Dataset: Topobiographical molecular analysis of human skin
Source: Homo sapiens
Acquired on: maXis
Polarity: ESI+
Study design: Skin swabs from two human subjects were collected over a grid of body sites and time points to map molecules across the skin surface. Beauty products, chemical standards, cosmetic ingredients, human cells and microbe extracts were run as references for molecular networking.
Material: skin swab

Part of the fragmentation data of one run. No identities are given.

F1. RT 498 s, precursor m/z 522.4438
520.409 (I=389) / 519.909 (I=307) / 519.405 (I=520) / 513.872 (I=389) / 513.366 (I=520) / 511.891 (I=303) / 511.391 (I=841) / 510.886 (I=999) / 233.168 (I=285) / 231.195 (I=357)

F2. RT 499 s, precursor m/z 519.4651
513.870 (I=237) / 513.371 (I=737) / 511.892 (I=284) / 511.393 (I=626) / 510.891 (I=999) / 269.720 (I=345) / 243.174 (I=197) / 214.156 (I=176) / 173.154 (I=472) / 117.089 (I=191)

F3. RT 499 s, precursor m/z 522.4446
519.400 (I=569) / 513.867 (I=677) / 513.370 (I=671) / 511.896 (I=392) / 511.396 (I=612) / 510.893 (I=999) / 243.177 (I=381) / 214.157 (I=408) / 173.152 (I=446) / 115.113 (I=333)

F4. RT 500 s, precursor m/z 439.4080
301.213 (I=616) / 229.196 (I=765) / 187.143 (I=616) / 157.097 (I=935) / 149.128 (I=574) / 131.089 (I=978) / 123.082 (I=999) / 119.087 (I=850) / 105.068 (I=999) / 95.090 (I=723)

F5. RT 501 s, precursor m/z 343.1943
341.398 (I=91) / 341.283 (I=75) / 311.202 (I=70) / 291.201 (I=83) / 165.132 (I=83) / 164.150 (I=72) / 164.078 (I=105) / 163.075 (I=999) / 119.087 (I=67) / 105.034 (I=306)

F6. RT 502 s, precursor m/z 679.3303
677.464 (I=161) / 498.290 (I=106) / 367.138 (I=137) / 366.139 (I=388) / 365.134 (I=999) / 338.112 (I=110) / 337.104 (I=623) / 283.257 (I=106) / 247.172 (I=106) / 191.138 (I=110)

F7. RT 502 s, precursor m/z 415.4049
413.267 (I=648) / 399.354 (I=999) / 381.348 (I=810) / 271.202 (I=648) / 217.164 (I=702) / 175.112 (I=810) / 174.136 (I=648) / 143.087 (I=810) / 93.071 (I=648) / 90.948 (I=648)

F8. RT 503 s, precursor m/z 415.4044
398.346 (I=947) / 397.355 (I=568) / 379.328 (I=602) / 359.183 (I=465) / 295.241 (I=517) / 145.098 (I=740) / 145.063 (I=482) / 129.071 (I=999) / 125.097 (I=534) / 105.069 (I=844)

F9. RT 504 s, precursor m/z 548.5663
537.016 (I=446) / 337.109 (I=625) / 300.291 (I=999) / 295.227 (I=928) / 282.277 (I=607) / 277.227 (I=821) / 255.223 (I=500) / 251.161 (I=446) / 240.244 (I=428) / 155.106 (I=678)

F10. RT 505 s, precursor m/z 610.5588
598.425 (I=302) / 596.523 (I=999) / 593.460 (I=281) / 578.522 (I=344) / 577.497 (I=291) / 340.285 (I=312) / 298.274 (I=448) / 239.164 (I=281) / 220.122 (I=271) / 215.176 (I=281)

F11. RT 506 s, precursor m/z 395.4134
393.297 (I=401) / 275.271 (I=437) / 227.173 (I=407) / 160.123 (I=443) / 159.116 (I=623) / 151.147 (I=376) / 145.101 (I=999) / 133.099 (I=474) / 131.084 (I=381) / 107.085 (I=536)

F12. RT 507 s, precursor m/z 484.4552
405.368 (I=93) / 212.134 (I=86) / 211.133 (I=999) / 193.121 (I=330) / 175.114 (I=78) / 147.115 (I=103) / 133.104 (I=111) / 105.070 (I=106) / 101.060 (I=93) / 99.044 (I=103)

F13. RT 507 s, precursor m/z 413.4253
411.361 (I=303) / 396.371 (I=327) / 395.367 (I=999) / 259.201 (I=102) / 235.244 (I=96) / 177.131 (I=120) / 173.132 (I=98) / 161.132 (I=145) / 159.116 (I=230) / 145.099 (I=115)

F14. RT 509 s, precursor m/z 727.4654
724.990 (I=98) / 521.518 (I=102) / 339.100 (I=106) / 338.108 (I=326) / 337.105 (I=999) / 317.211 (I=94) / 311.188 (I=102) / 281.258 (I=106) / 268.159 (I=94) / 117.094 (I=110)

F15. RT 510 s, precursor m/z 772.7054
769.661 (I=557) / 769.603 (I=730) / 756.590 (I=999) / 755.592 (I=864) / 610.492 (I=826) / 337.104 (I=691) / 309.188 (I=691) / 133.080 (I=749) / 106.949 (I=519) / 105.068 (I=538)

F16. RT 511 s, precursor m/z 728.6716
725.599 (I=385) / 712.562 (I=339) / 711.558 (I=999) / 570.460 (I=284) / 407.369 (I=321) / 385.385 (I=303) / 341.346 (I=275) / 338.111 (I=367) / 337.100 (I=449) / 177.110 (I=303)

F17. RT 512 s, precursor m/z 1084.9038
1081.824 (I=574) / 1080.828 (I=999) / 1079.810 (I=517) / 423.199 (I=253) / 337.100 (I=264) / 231.192 (I=379) / 174.162 (I=333) / 173.158 (I=310) / 147.120 (I=276) / 125.061 (I=264)

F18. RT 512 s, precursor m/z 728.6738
725.584 (I=354) / 725.513 (I=367) / 712.569 (I=354) / 711.559 (I=999) / 664.869 (I=354) / 459.328 (I=392) / 338.117 (I=506) / 337.104 (I=961) / 134.093 (I=316) / 117.097 (I=316)

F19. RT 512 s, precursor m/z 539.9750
537.575 (I=999) / 537.385 (I=194) / 536.573 (I=544) / 308.245 (I=194) / 298.737 (I=249) / 269.725 (I=295) / 251.184 (I=207) / 243.175 (I=223) / 173.153 (I=683) / 115.112 (I=485)

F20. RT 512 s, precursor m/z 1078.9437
1076.260 (I=999) / 589.441 (I=687) / 534.062 (I=687) / 430.915 (I=687) / 423.326 (I=781) / 251.130 (I=687) / 233.977 (I=781) / 173.148 (I=781) / 166.097 (I=718) / 115.072 (I=718)

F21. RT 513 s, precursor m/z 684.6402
682.610 (I=180) / 681.566 (I=283) / 668.536 (I=439) / 667.537 (I=999) / 423.365 (I=190) / 385.371 (I=180) / 338.104 (I=170) / 177.115 (I=185) / 133.086 (I=253) / 117.091 (I=258)

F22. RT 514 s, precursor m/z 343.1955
341.398 (I=105) / 341.258 (I=64) / 311.209 (I=80) / 263.130 (I=67) / 255.176 (I=83) / 217.082 (I=77) / 166.095 (I=70) / 164.079 (I=83) / 163.075 (I=999) / 105.033 (I=182)

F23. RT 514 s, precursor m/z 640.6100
625.519 (I=165) / 624.511 (I=558) / 623.508 (I=999) / 371.226 (I=238) / 341.344 (I=230) / 283.178 (I=158) / 265.163 (I=162) / 177.110 (I=155) / 133.086 (I=160) / 117.090 (I=124)

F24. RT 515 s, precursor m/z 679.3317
676.602 (I=146) / 366.142 (I=347) / 365.134 (I=999) / 339.107 (I=82) / 338.109 (I=119) / 337.104 (I=674) / 284.271 (I=82) / 283.263 (I=169) / 203.172 (I=67) / 141.118 (I=72)

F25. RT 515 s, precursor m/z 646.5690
609.492 (I=220) / 426.371 (I=357) / 365.127 (I=248) / 337.104 (I=999) / 301.227 (I=257) / 269.264 (I=229) / 245.166 (I=238) / 187.140 (I=229) / 155.145 (I=238) / 139.084 (I=220)

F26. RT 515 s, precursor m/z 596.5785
581.489 (I=158) / 580.486 (I=442) / 579.483 (I=999) / 385.365 (I=108) / 341.340 (I=148) / 328.207 (I=96) / 327.202 (I=246) / 221.139 (I=100) / 177.113 (I=140) / 133.085 (I=230)

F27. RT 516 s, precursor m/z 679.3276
677.602 (I=64) / 676.604 (I=98) / 671.591 (I=64) / 664.453 (I=71) / 367.146 (I=78) / 366.138 (I=447) / 365.136 (I=999) / 338.103 (I=185) / 337.104 (I=618) / 283.263 (I=84)

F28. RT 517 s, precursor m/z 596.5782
593.464 (I=64) / 581.484 (I=106) / 580.485 (I=228) / 579.486 (I=999) / 385.360 (I=61) / 341.340 (I=136) / 327.201 (I=207) / 265.161 (I=63) / 177.111 (I=115) / 133.086 (I=59)

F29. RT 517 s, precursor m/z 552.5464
537.468 (I=146) / 536.463 (I=313) / 535.457 (I=999) / 341.342 (I=143) / 297.315 (I=60) / 284.176 (I=122) / 283.174 (I=288) / 221.141 (I=69) / 177.112 (I=221) / 133.089 (I=105)

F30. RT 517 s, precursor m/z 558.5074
556.452 (I=999) / 538.467 (I=793) / 537.905 (I=396) / 529.481 (I=413) / 523.406 (I=365) / 497.354 (I=381) / 491.350 (I=381) / 465.356 (I=381) / 225.222 (I=396) / 191.105 (I=413)

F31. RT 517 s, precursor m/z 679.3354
676.607 (I=125) / 663.494 (I=61) / 662.620 (I=73) / 367.148 (I=92) / 366.137 (I=254) / 365.135 (I=999) / 338.104 (I=115) / 337.105 (I=805) / 283.264 (I=88) / 209.112 (I=56)

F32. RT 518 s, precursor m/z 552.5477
536.458 (I=367) / 535.456 (I=999) / 385.362 (I=63) / 355.068 (I=89) / 342.359 (I=64) / 341.337 (I=107) / 283.175 (I=248) / 221.135 (I=71) / 133.085 (I=173) / 121.098 (I=63)

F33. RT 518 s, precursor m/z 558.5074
556.460 (I=999) / 555.839 (I=571) / 506.418 (I=595) / 410.356 (I=571) / 375.357 (I=595) / 221.188 (I=595) / 211.130 (I=618) / 177.163 (I=595) / 176.143 (I=571) / 117.092 (I=571)

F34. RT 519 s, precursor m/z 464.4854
450.412 (I=67) / 449.412 (I=62) / 448.408 (I=317) / 447.403 (I=999) / 421.345 (I=58) / 341.337 (I=98) / 195.123 (I=277) / 177.115 (I=63) / 169.193 (I=54) / 133.087 (I=54)

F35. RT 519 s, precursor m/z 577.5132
571.408 (I=599) / 569.434 (I=707) / 568.931 (I=999) / 537.586 (I=366) / 536.573 (I=375) / 365.137 (I=383) / 337.102 (I=375) / 261.107 (I=549) / 233.178 (I=383) / 231.195 (I=375)

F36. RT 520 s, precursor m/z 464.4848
461.345 (I=29) / 449.408 (I=57) / 448.405 (I=286) / 447.403 (I=999) / 341.342 (I=47) / 195.123 (I=360) / 177.109 (I=82) / 151.094 (I=73) / 141.161 (I=48) / 133.085 (I=149)

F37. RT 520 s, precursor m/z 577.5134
571.916 (I=192) / 569.941 (I=270) / 569.432 (I=594) / 568.931 (I=999) / 330.244 (I=194) / 261.111 (I=192) / 231.195 (I=219) / 227.200 (I=194) / 173.153 (I=194) / 117.092 (I=203)

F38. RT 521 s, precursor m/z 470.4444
467.223 (I=933) / 308.171 (I=999) / 283.248 (I=766) / 233.074 (I=900) / 207.213 (I=933) / 205.112 (I=766) / 182.990 (I=799) / 175.021 (I=766) / 137.012 (I=799) / 135.110 (I=766)

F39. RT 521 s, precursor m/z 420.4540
405.382 (I=97) / 404.382 (I=253) / 403.375 (I=999) / 338.101 (I=114) / 337.107 (I=120) / 283.158 (I=85) / 191.173 (I=100) / 151.096 (I=859) / 133.086 (I=250) / 111.118 (I=216)

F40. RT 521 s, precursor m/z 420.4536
404.379 (I=370) / 403.376 (I=653) / 359.356 (I=93) / 341.345 (I=144) / 337.101 (I=147) / 268.276 (I=93) / 152.103 (I=87) / 151.096 (I=999) / 133.086 (I=307) / 127.145 (I=120)

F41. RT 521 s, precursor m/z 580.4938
578.450 (I=683) / 577.947 (I=751) / 577.445 (I=999) / 571.912 (I=323) / 571.412 (I=271) / 569.936 (I=385) / 569.433 (I=727) / 568.934 (I=483) / 173.154 (I=351) / 115.111 (I=285)

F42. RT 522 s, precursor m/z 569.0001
347.277 (I=402) / 298.738 (I=558) / 290.235 (I=363) / 269.717 (I=999) / 233.173 (I=508) / 231.193 (I=519) / 214.158 (I=463) / 173.154 (I=508) / 117.090 (I=564) / 115.111 (I=519)

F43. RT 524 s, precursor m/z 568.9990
552.499 (I=221) / 330.230 (I=171) / 327.766 (I=179) / 307.245 (I=145) / 298.741 (I=249) / 272.199 (I=162) / 269.716 (I=269) / 233.177 (I=165) / 231.195 (I=269) / 173.152 (I=999)

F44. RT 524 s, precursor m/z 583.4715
581.921 (I=169) / 581.430 (I=564) / 580.926 (I=948) / 580.424 (I=999) / 579.924 (I=760) / 572.912 (I=107) / 571.912 (I=137) / 331.214 (I=85) / 214.150 (I=85) / 173.153 (I=145)

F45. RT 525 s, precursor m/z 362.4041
345.326 (I=54) / 243.096 (I=51) / 165.083 (I=37) / 164.081 (I=268) / 163.075 (I=999) / 117.066 (I=31) / 107.965 (I=31) / 107.042 (I=31) / 106.038 (I=63) / 105.033 (I=377)

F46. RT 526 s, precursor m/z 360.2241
165.087 (I=18) / 164.907 (I=21) / 164.078 (I=116) / 163.076 (I=999) / 163.043 (I=21) / 158.956 (I=18) / 146.858 (I=19) / 135.103 (I=19) / 124.049 (I=18) / 105.033 (I=277)

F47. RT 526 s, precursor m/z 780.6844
778.673 (I=207) / 777.605 (I=113) / 366.135 (I=281) / 365.135 (I=999) / 338.110 (I=130) / 337.099 (I=260) / 283.265 (I=149) / 256.235 (I=190) / 255.230 (I=392) / 117.091 (I=144)

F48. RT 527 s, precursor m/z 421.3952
337.105 (I=352) / 325.253 (I=198) / 293.172 (I=147) / 217.158 (I=999) / 191.176 (I=273) / 175.146 (I=151) / 149.023 (I=413) / 127.149 (I=284) / 121.099 (I=162) / 95.090 (I=147)

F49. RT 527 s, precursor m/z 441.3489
439.333 (I=999) / 407.389 (I=666) / 274.150 (I=666) / 269.855 (I=563) / 231.214 (I=563) / 203.192 (I=615) / 177.164 (I=563) / 158.962 (I=538) / 139.103 (I=538) / 119.089 (I=563)

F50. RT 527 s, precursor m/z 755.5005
753.496 (I=117) / 752.593 (I=95) / 673.536 (I=80) / 618.490 (I=111) / 427.278 (I=92) / 338.109 (I=304) / 337.105 (I=999) / 243.171 (I=86) / 233.172 (I=129) / 211.141 (I=86)

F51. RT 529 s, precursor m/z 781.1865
779.513 (I=95) / 778.669 (I=237) / 777.508 (I=91) / 366.135 (I=205) / 365.134 (I=999) / 337.105 (I=146) / 283.258 (I=125) / 255.232 (I=346) / 173.152 (I=146) / 117.091 (I=142)

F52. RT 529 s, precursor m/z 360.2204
343.217 (I=21) / 342.227 (I=21) / 165.082 (I=21) / 164.079 (I=117) / 163.075 (I=999) / 162.940 (I=23) / 162.866 (I=20) / 106.036 (I=34) / 105.034 (I=303) / 105.009 (I=25)

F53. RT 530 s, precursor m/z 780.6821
778.672 (I=419) / 465.372 (I=230) / 366.138 (I=204) / 365.135 (I=999) / 337.108 (I=207) / 284.270 (I=175) / 283.259 (I=149) / 256.232 (I=164) / 255.231 (I=299) / 115.111 (I=299)

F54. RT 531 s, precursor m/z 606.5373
600.921 (I=188) / 598.956 (I=184) / 598.456 (I=999) / 597.952 (I=694) / 366.138 (I=210) / 365.135 (I=649) / 298.738 (I=206) / 233.172 (I=421) / 231.196 (I=349) / 173.155 (I=376)

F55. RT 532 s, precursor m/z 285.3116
283.148 (I=126) / 275.257 (I=230) / 258.255 (I=246) / 257.247 (I=999) / 237.221 (I=87) / 149.102 (I=87) / 125.098 (I=126) / 117.089 (I=136) / 111.078 (I=152) / 103.074 (I=100)

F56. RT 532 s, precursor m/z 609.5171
607.974 (I=226) / 607.466 (I=480) / 606.966 (I=681) / 606.467 (I=471) / 600.431 (I=201) / 598.453 (I=528) / 597.951 (I=208) / 424.365 (I=311) / 423.360 (I=999) / 173.151 (I=230)

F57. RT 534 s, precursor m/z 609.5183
607.970 (I=182) / 607.468 (I=845) / 606.968 (I=999) / 606.466 (I=795) / 600.432 (I=297) / 598.456 (I=293) / 597.953 (I=370) / 423.359 (I=153) / 231.195 (I=161) / 173.154 (I=219)

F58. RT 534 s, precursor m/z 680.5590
664.455 (I=491) / 663.452 (I=988) / 495.263 (I=318) / 440.206 (I=172) / 439.202 (I=331) / 383.140 (I=541) / 366.137 (I=223) / 365.134 (I=999) / 337.103 (I=579) / 327.078 (I=452)

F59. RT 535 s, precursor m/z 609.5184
607.974 (I=129) / 607.470 (I=415) / 606.967 (I=999) / 606.467 (I=714) / 600.433 (I=162) / 598.955 (I=127) / 598.453 (I=183) / 597.953 (I=193) / 231.198 (I=118) / 173.154 (I=359)

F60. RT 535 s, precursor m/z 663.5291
661.480 (I=201) / 608.391 (I=196) / 607.391 (I=391) / 495.266 (I=291) / 439.203 (I=777) / 384.144 (I=307) / 383.140 (I=999) / 327.076 (I=983) / 251.047 (I=190) / 115.113 (I=211)

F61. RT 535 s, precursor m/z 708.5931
665.455 (I=160) / 664.456 (I=189) / 663.451 (I=896) / 495.272 (I=276) / 440.208 (I=158) / 439.200 (I=484) / 384.146 (I=266) / 383.141 (I=393) / 366.138 (I=285) / 365.136 (I=999)

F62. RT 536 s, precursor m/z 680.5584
664.456 (I=599) / 663.453 (I=999) / 607.391 (I=149) / 495.265 (I=185) / 439.204 (I=342) / 383.140 (I=338) / 366.141 (I=194) / 365.136 (I=913) / 337.105 (I=410) / 327.078 (I=205)

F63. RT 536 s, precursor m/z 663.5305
661.503 (I=211) / 608.395 (I=251) / 607.390 (I=466) / 439.203 (I=577) / 384.146 (I=222) / 383.138 (I=466) / 328.082 (I=218) / 327.079 (I=999) / 251.046 (I=185) / 232.192 (I=237)

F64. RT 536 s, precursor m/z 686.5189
684.504 (I=749) / 684.029 (I=726) / 683.552 (I=794) / 665.455 (I=999) / 651.509 (I=794) / 439.380 (I=681) / 245.144 (I=658) / 200.857 (I=726) / 159.115 (I=908) / 119.083 (I=658)

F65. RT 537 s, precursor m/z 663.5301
608.391 (I=233) / 607.389 (I=912) / 551.326 (I=206) / 440.207 (I=240) / 439.200 (I=671) / 384.143 (I=198) / 383.140 (I=999) / 328.079 (I=202) / 327.078 (I=843) / 251.046 (I=248)

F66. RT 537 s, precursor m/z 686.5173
684.510 (I=824) / 666.461 (I=649) / 611.423 (I=999) / 385.146 (I=824) / 337.104 (I=699) / 328.073 (I=749) / 267.154 (I=749) / 266.842 (I=674) / 204.162 (I=674) / 186.117 (I=624)

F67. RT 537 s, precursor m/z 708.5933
664.458 (I=412) / 663.454 (I=897) / 607.399 (I=129) / 495.265 (I=380) / 440.204 (I=403) / 439.201 (I=693) / 383.142 (I=430) / 366.140 (I=313) / 365.136 (I=999) / 327.078 (I=259)

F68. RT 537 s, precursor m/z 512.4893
268.257 (I=111) / 239.148 (I=111) / 212.134 (I=205) / 211.131 (I=999) / 194.125 (I=123) / 193.124 (I=479) / 175.113 (I=188) / 151.114 (I=102) / 145.102 (I=111) / 111.114 (I=106)

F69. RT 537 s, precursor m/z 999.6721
803.602 (I=40) / 686.435 (I=116) / 685.439 (I=245) / 339.111 (I=45) / 338.107 (I=292) / 337.104 (I=999) / 336.914 (I=43) / 309.279 (I=49) / 174.136 (I=43) / 135.046 (I=38)

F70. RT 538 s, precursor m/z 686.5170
684.649 (I=703) / 684.498 (I=436) / 667.481 (I=619) / 666.478 (I=619) / 665.461 (I=999) / 497.279 (I=408) / 387.296 (I=408) / 243.186 (I=380) / 235.160 (I=380) / 222.115 (I=408)

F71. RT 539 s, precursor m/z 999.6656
819.764 (I=41) / 686.438 (I=60) / 685.442 (I=276) / 642.416 (I=47) / 338.108 (I=344) / 337.105 (I=999) / 335.165 (I=47) / 329.211 (I=41) / 303.229 (I=36) / 159.971 (I=36)

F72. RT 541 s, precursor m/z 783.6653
782.097 (I=203) / 781.596 (I=643) / 781.092 (I=999) / 780.596 (I=831) / 772.087 (I=117) / 366.137 (I=114) / 365.134 (I=171) / 269.724 (I=130) / 173.157 (I=122) / 115.112 (I=215)

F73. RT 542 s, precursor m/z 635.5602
633.521 (I=584) / 633.472 (I=744) / 633.416 (I=574) / 632.579 (I=861) / 632.487 (I=701) / 626.976 (I=999) / 323.257 (I=563) / 283.262 (I=584) / 243.175 (I=627) / 231.197 (I=521)

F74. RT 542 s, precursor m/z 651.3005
649.511 (I=59) / 648.432 (I=41) / 647.765 (I=37) / 647.598 (I=40) / 647.554 (I=37) / 619.498 (I=47) / 339.113 (I=37) / 338.106 (I=252) / 337.105 (I=999) / 255.232 (I=58)

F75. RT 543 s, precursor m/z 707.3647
664.459 (I=88) / 663.458 (I=232) / 495.264 (I=102) / 439.204 (I=287) / 383.139 (I=94) / 367.138 (I=62) / 366.140 (I=251) / 365.135 (I=999) / 327.075 (I=109) / 243.099 (I=65)

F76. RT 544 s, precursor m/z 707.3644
705.564 (I=43) / 705.473 (I=56) / 664.461 (I=58) / 663.459 (I=54) / 495.268 (I=62) / 439.200 (I=55) / 383.144 (I=99) / 366.140 (I=185) / 365.135 (I=999) / 133.100 (I=48)

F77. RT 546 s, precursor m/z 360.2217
309.210 (I=29) / 291.744 (I=27) / 265.185 (I=26) / 226.953 (I=25) / 165.078 (I=46) / 164.079 (I=106) / 163.075 (I=999) / 135.099 (I=26) / 106.039 (I=48) / 105.033 (I=343)

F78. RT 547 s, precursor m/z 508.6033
490.478 (I=684) / 489.410 (I=481) / 337.111 (I=592) / 284.292 (I=592) / 264.266 (I=425) / 256.261 (I=887) / 250.251 (I=999) / 209.126 (I=518) / 207.102 (I=481) / 125.095 (I=518)

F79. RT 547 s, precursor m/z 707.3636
705.637 (I=86) / 705.543 (I=53) / 704.545 (I=58) / 439.204 (I=51) / 367.140 (I=67) / 366.136 (I=265) / 365.135 (I=999) / 311.297 (I=142) / 269.245 (I=98) / 240.133 (I=56)

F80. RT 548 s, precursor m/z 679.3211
677.517 (I=48) / 663.464 (I=65) / 655.917 (I=41) / 366.137 (I=251) / 365.134 (I=999) / 339.108 (I=55) / 338.105 (I=113) / 337.103 (I=657) / 284.268 (I=51) / 283.258 (I=87)

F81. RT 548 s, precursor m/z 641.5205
639.972 (I=81) / 639.469 (I=245) / 638.969 (I=563) / 638.467 (I=999) / 637.965 (I=756) / 629.450 (I=84) / 272.194 (I=72) / 243.176 (I=49) / 173.154 (I=99) / 115.112 (I=53)

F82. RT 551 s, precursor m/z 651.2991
649.528 (I=44) / 649.484 (I=47) / 648.948 (I=42) / 648.446 (I=50) / 615.492 (I=40) / 361.232 (I=50) / 338.109 (I=221) / 337.105 (I=999) / 256.243 (I=40) / 173.151 (I=43)

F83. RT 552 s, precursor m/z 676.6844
674.530 (I=75) / 663.457 (I=77) / 377.220 (I=63) / 366.138 (I=242) / 365.135 (I=999) / 338.108 (I=71) / 337.103 (I=751) / 284.270 (I=104) / 283.261 (I=290) / 141.115 (I=55)

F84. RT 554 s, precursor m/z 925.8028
924.015 (I=74) / 923.753 (I=59) / 923.427 (I=67) / 923.011 (I=370) / 922.756 (I=88) / 922.010 (I=999) / 365.130 (I=58) / 231.187 (I=53) / 173.158 (I=62) / 115.074 (I=62)

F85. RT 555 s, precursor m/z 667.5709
666.015 (I=338) / 665.507 (I=387) / 665.010 (I=988) / 664.510 (I=999) / 659.466 (I=120) / 655.993 (I=134) / 231.196 (I=113) / 173.152 (I=214) / 117.093 (I=163) / 115.112 (I=136)

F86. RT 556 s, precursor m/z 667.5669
666.017 (I=173) / 665.512 (I=415) / 665.012 (I=999) / 664.508 (I=835) / 658.474 (I=111) / 656.493 (I=118) / 656.004 (I=114) / 233.172 (I=126) / 231.192 (I=121) / 173.152 (I=156)

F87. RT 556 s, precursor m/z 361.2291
359.352 (I=22) / 328.219 (I=23) / 221.123 (I=19) / 184.900 (I=28) / 164.079 (I=200) / 163.075 (I=999) / 134.868 (I=19) / 106.036 (I=35) / 105.932 (I=18) / 105.033 (I=388)

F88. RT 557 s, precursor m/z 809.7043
806.629 (I=351) / 499.337 (I=361) / 366.141 (I=372) / 365.137 (I=999) / 283.262 (I=988) / 233.176 (I=595) / 177.089 (I=298) / 175.134 (I=351) / 173.156 (I=691) / 117.087 (I=404)

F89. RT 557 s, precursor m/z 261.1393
259.109 (I=999) / 201.167 (I=609) / 167.103 (I=487) / 161.929 (I=487) / 158.095 (I=439) / 139.070 (I=658) / 119.084 (I=463) / 113.055 (I=609)

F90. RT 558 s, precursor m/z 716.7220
702.490 (I=238) / 701.526 (I=268) / 360.752 (I=238) / 283.265 (I=432) / 281.246 (I=999) / 233.176 (I=253) / 214.151 (I=276) / 173.152 (I=343) / 133.083 (I=291) / 123.117 (I=261)

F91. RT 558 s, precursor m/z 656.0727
652.543 (I=479) / 338.106 (I=729) / 337.105 (I=722) / 327.760 (I=452) / 309.282 (I=628) / 269.721 (I=601) / 233.174 (I=614) / 231.195 (I=473) / 173.154 (I=885) / 115.112 (I=999)

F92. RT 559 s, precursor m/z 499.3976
496.371 (I=682) / 483.400 (I=853) / 406.238 (I=585) / 283.188 (I=609) / 282.276 (I=585) / 244.150 (I=561) / 193.194 (I=512) / 175.132 (I=512) / 163.072 (I=999) / 126.064 (I=658)

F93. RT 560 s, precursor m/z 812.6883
811.123 (I=263) / 810.609 (I=559) / 810.112 (I=999) / 809.616 (I=608) / 499.335 (I=245) / 366.137 (I=120) / 365.136 (I=342) / 337.102 (I=308) / 173.154 (I=188) / 117.090 (I=114)

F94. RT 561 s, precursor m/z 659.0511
657.496 (I=327) / 657.003 (I=426) / 656.494 (I=915) / 655.994 (I=999) / 309.281 (I=313) / 301.213 (I=299) / 269.719 (I=408) / 233.173 (I=345) / 231.195 (I=401) / 173.151 (I=584)

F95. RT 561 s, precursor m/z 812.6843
811.117 (I=168) / 810.619 (I=707) / 810.117 (I=999) / 809.614 (I=959) / 499.337 (I=251) / 365.133 (I=151) / 338.113 (I=129) / 337.105 (I=120) / 173.156 (I=199) / 115.112 (I=145)

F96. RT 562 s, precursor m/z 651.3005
649.536 (I=104) / 648.553 (I=54) / 647.497 (I=68) / 339.105 (I=53) / 338.108 (I=147) / 337.105 (I=999) / 233.173 (I=49) / 173.155 (I=141) / 141.115 (I=49) / 117.091 (I=50)

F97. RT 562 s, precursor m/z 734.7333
732.664 (I=117) / 732.570 (I=106) / 731.605 (I=99) / 731.537 (I=145) / 513.013 (I=99) / 284.266 (I=131) / 283.266 (I=194) / 265.179 (I=95) / 256.237 (I=124) / 255.232 (I=999)

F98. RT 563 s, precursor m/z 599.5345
597.446 (I=101) / 413.371 (I=89) / 412.365 (I=303) / 411.362 (I=999) / 365.136 (I=127) / 314.293 (I=68) / 296.195 (I=78) / 295.190 (I=89) / 255.233 (I=122) / 107.050 (I=89)

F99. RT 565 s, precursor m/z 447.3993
445.361 (I=54) / 433.204 (I=50) / 365.134 (I=187) / 307.200 (I=94) / 167.033 (I=433) / 150.027 (I=108) / 149.023 (I=999) / 148.865 (I=65) / 142.164 (I=48) / 141.165 (I=133)

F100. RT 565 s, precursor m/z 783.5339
781.538 (I=135) / 526.352 (I=89) / 469.324 (I=89) / 394.763 (I=77) / 365.133 (I=101) / 338.113 (I=175) / 337.103 (I=999) / 265.188 (I=92) / 264.273 (I=92) / 255.225 (I=101)

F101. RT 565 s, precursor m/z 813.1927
811.614 (I=137) / 811.116 (I=263) / 810.616 (I=902) / 810.120 (I=999) / 809.615 (I=723) / 366.142 (I=220) / 365.136 (I=932) / 231.195 (I=141) / 173.154 (I=250) / 115.111 (I=173)

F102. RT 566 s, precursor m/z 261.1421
249.899 (I=311) / 209.150 (I=311) / 207.138 (I=999) / 191.141 (I=262) / 184.138 (I=426) / 183.139 (I=360) / 155.058 (I=360) / 117.019 (I=426) / 107.967 (I=802)

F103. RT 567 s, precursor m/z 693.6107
691.629 (I=243) / 691.516 (I=777) / 690.613 (I=284) / 685.018 (I=354) / 381.115 (I=291) / 301.210 (I=208) / 297.280 (I=291) / 255.230 (I=999) / 175.132 (I=333) / 117.090 (I=437)

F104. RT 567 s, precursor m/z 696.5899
695.036 (I=119) / 694.536 (I=405) / 694.029 (I=790) / 693.530 (I=999) / 686.016 (I=108) / 685.014 (I=258) / 429.282 (I=96) / 337.105 (I=122) / 309.277 (I=141) / 115.113 (I=133)

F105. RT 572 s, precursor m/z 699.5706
698.013 (I=53) / 697.511 (I=279) / 697.011 (I=504) / 696.510 (I=999) / 696.008 (I=939) / 687.998 (I=42) / 309.279 (I=61) / 214.153 (I=41) / 173.156 (I=49) / 115.111 (I=61)

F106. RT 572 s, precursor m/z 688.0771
686.017 (I=473) / 685.516 (I=806) / 685.014 (I=999) / 327.766 (I=295) / 299.244 (I=365) / 298.742 (I=349) / 233.177 (I=370) / 231.195 (I=403) / 173.154 (I=548) / 117.093 (I=263)

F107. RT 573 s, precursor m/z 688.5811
686.513 (I=310) / 686.017 (I=432) / 685.517 (I=999) / 685.015 (I=806) / 241.200 (I=293) / 231.194 (I=278) / 214.154 (I=239) / 173.154 (I=906) / 117.091 (I=418) / 115.112 (I=375)

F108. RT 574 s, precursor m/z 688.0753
686.015 (I=448) / 685.514 (I=999) / 685.017 (I=788) / 289.237 (I=331) / 269.718 (I=730) / 233.173 (I=273) / 231.197 (I=448) / 173.153 (I=623) / 117.091 (I=609) / 115.112 (I=542)

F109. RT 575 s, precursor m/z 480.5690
463.398 (I=333) / 435.370 (I=448) / 391.664 (I=307) / 337.100 (I=538) / 256.266 (I=525) / 228.233 (I=320) / 195.122 (I=307) / 193.119 (I=320) / 141.114 (I=999) / 111.116 (I=307)

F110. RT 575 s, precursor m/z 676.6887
675.011 (I=32) / 674.637 (I=23) / 673.503 (I=30) / 366.138 (I=199) / 365.136 (I=999) / 338.107 (I=71) / 337.105 (I=381) / 310.280 (I=23) / 283.265 (I=90) / 269.243 (I=22)

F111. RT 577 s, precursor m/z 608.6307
606.503 (I=198) / 592.554 (I=149) / 591.554 (I=438) / 590.549 (I=999) / 572.546 (I=239) / 560.542 (I=194) / 295.192 (I=145) / 262.250 (I=314) / 214.154 (I=198) / 173.157 (I=190)

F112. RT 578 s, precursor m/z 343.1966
341.147 (I=54) / 309.205 (I=87) / 261.113 (I=52) / 177.105 (I=54) / 164.079 (I=171) / 163.075 (I=999) / 149.066 (I=54) / 127.075 (I=89) / 105.054 (I=54) / 105.032 (I=281)

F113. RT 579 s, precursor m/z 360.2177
325.240 (I=16) / 317.211 (I=16) / 234.065 (I=18) / 165.080 (I=18) / 164.079 (I=148) / 163.075 (I=999) / 158.957 (I=16) / 149.055 (I=18) / 106.036 (I=49) / 105.033 (I=226)

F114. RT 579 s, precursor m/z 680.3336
678.571 (I=37) / 677.568 (I=35) / 676.608 (I=36) / 676.176 (I=25) / 367.143 (I=54) / 366.139 (I=209) / 365.136 (I=999) / 338.108 (I=108) / 337.105 (I=490) / 241.213 (I=23)

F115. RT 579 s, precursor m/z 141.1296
135.161 (I=162) / 119.899 (I=138) / 118.969 (I=126) / 114.091 (I=120) / 113.092 (I=132) / 112.086 (I=999)

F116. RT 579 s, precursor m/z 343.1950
341.266 (I=68) / 224.137 (I=65) / 209.153 (I=68) / 177.005 (I=78) / 164.081 (I=105) / 163.075 (I=999) / 131.051 (I=65) / 122.071 (I=84) / 105.033 (I=254) / 104.860 (I=71)

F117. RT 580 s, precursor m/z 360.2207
206.893 (I=17) / 165.082 (I=24) / 164.078 (I=120) / 163.951 (I=17) / 163.075 (I=999) / 131.060 (I=19) / 107.968 (I=17) / 106.036 (I=27) / 105.033 (I=366) / 76.998 (I=16)

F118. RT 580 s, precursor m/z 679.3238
677.517 (I=34) / 676.606 (I=87) / 366.137 (I=401) / 365.135 (I=999) / 338.106 (I=124) / 337.105 (I=613) / 283.262 (I=76) / 269.249 (I=50) / 233.174 (I=50) / 173.157 (I=45)
